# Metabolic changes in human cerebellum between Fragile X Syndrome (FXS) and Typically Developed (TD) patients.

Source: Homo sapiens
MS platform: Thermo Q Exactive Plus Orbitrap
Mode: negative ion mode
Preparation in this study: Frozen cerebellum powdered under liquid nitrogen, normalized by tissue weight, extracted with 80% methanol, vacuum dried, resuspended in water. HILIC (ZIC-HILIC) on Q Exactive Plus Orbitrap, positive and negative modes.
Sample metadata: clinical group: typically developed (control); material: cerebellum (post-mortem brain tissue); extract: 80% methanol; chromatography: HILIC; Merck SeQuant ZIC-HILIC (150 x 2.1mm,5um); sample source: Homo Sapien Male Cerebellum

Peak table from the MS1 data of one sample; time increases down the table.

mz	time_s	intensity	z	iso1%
718.697	270	2.7e4	-	-
240.085	272	3.4e4	-	-
332.074	272	3.4e4	1	12
709.353	272	2.9e4	-	-
91.930	272	2.4e4	-	-
99.044	272	2.2e4	-	-
112.050	273	1.8e5	-	-
717.694	273	6.6e4	-	-
188.056	273	4.6e4	-	-
174.055	273	2.3e4	-	-
152.071	273	2.3e4	-	-
151.039	273	2.3e4	-	-
192.911	275	2.2e4	-	-
129.018	276	3.1e4	-	-
113.034	276	2.8e4	-	-
220.107	276	2.7e4	-	-
116.932	276	2.2e4	-	-
122.966	278	2.8e4	-	-
202.073	278	2.3e4	-	-
134.912	279	6.2e4	-	-
167.931	279	3.8e4	-	-
82.953	280	1.2e5	-	-
84.950	280	4.6e4	-	-
142.050	280	4.5e4	-	-
211.976	282	9.6e4	-	-
113.023	283	2.7e4	-	-
204.913	283	2.3e4	-	-
182.053	285	3.2e4	-	-
93.000	285	2.6e4	-	-
114.933	286	1.9e5	-	-
327.024	286	4.4e4	-	-
137.891	286	3.1e4	-	-
169.086	286	2.8e4	-	-
136.051	288	2.1e5	-	-
163.062	288	2.1e5	-	-
134.035	288	2.0e5	-	-
105.045	288	2.0e5	-	-
84.008	288	1.8e5	-	-
150.066	288	1.8e5	-	-
122.035	288	1.8e5	-	-
175.062	288	1.8e5	-	-
121.051	288	1.7e5	-	-
133.051	288	1.6e5	-	-
147.067	288	1.6e5	-	-
162.066	288	1.5e5	-	-
124.050	288	1.5e5	-	-
172.062	288	1.4e5	-	-
187.062	288	1.4e5	-	-
198.078	288	1.3e5	-	-
189.077	288	1.2e5	-	-
146.071	288	1.2e5	-	-
173.082	288	1.2e5	-	-
144.056	288	1.1e5	-	-
213.089	288	1.1e5	-	-
110.035	288	1.1e5	-	-
177.077	288	1.0e5	-	-
225.089	288	9.6e4	-	-
173.046	288	9.6e4	-	-
210.078	288	9.5e4	-	-
216.088	288	9.4e4	-	-
184.062	288	8.0e4	-	-
138.066	288	7.8e4	-	-
214.073	288	7.7e4	-	-
166.017	288	7.3e4	-	-
200.093	288	6.9e4	-	-
161.046	288	6.9e4	-	-
228.089	288	6.6e4	-	-
237.090	288	5.0e4	-	-
166.061	288	4.9e4	-	-
123.019	288	4.9e4	-	-
201.077	288	4.8e4	-	-
224.094	288	4.6e4	-	-
97.039	288	4.5e4	-	-
108.055	288	4.2e4	-	-
239.105	288	4.2e4	-	-
242.105	288	4.0e4	-	-
253.084	288	3.7e4	-	-
230.105	288	3.7e4	-	-
255.100	288	3.7e4	-	-
227.105	288	3.6e4	-	-
241.084	288	3.5e4	-	-
223.073	288	3.5e4	-	-
226.073	288	3.3e4	-	-
229.084	288	3.1e4	-	-
251.105	288	2.9e4	-	-
232.084	288	2.9e4	-	-
269.116	288	2.7e4	-	-
112.039	288	2.7e4	-	-
264.100	288	2.6e4	-	-
278.116	288	2.5e4	-	-
257.116	288	2.5e4	-	-
234.100	288	2.2e4	-	-
252.101	288	2.1e4	-	-
239.997	289	4.6e4	-	-
110.024	289	4.2e4	-	-
144.066	289	3.7e4	-	-
143.034	289	3.1e4	-	-
146.045	289	2.9e4	-	-
265.044	289	4.8e4	1	10
603.785	289	3.1e4	-	-
